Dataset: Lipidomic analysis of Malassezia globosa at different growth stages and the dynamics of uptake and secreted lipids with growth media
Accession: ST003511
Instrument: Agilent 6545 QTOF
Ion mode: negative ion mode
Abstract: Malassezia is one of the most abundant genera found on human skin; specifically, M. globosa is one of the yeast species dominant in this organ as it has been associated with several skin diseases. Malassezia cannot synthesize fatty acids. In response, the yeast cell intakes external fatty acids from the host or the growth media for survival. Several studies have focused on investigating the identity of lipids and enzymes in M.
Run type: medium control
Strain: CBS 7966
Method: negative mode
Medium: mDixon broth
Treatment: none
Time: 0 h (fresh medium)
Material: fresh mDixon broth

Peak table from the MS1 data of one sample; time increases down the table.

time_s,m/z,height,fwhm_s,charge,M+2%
122,489.261,2.6e3,3,-,-
122,525.287,2.6e3,6,-,-
122,777.499,2.4e3,3,-,-
122,777.595,2.4e3,4,-,-
122,464.292,2.2e3,6,-,-
122,1209.856,1.8e3,5,-,-
122,841.618,1.8e3,5,-,-
122,509.291,1.8e3,6,-,-
122,778.578,1.7e3,3,-,-
122,777.687,1.7e3,3,-,-
122,388.555,1.5e3,4,-,-
122,777.769,1.5e3,2,-,-
122,480.219,1.4e3,5,-,-
122,777.882,1.3e3,1,-,-
122,525.153,1.1e3,6,-,-
122,777.926,1.1e3,3,-,-
122,497.293,1.1e3,7,-,-
122,503.304,1.1e3,5,-,-
122,778.756,1.0e3,3,-,-
122,498.289,3.0e3,6,1,-
122,554.301,2.5e3,4,-,-
122,553.298,2.4e3,5,-,-
122,577.303,2.4e3,5,-,-
122,829.593,2.2e3,5,-,-
122,777.647,2.0e3,3,1,-
122,388.572,1.6e3,3,-,-
122,1223.851,1.3e3,5,-,-
122,529.302,1.3e3,5,-,-
122,354.266,1.2e3,4,-,-
122,778.018,1.1e3,3,-,-
122,511.293,2.2e3,5,-,-
122,581.298,2.0e3,5,-,-
122,491.210,1.8e3,6,-,-
122,395.298,1.7e3,4,-,-
122,832.561,1.3e3,5,-,-
122,388.677,1.2e3,2,-,-
123,791.566,3.2e3,5,1,22
123,552.294,3.1e3,5,-,-
123,1213.819,2.2e3,6,-,-
123,835.574,1.4e3,4,-,-
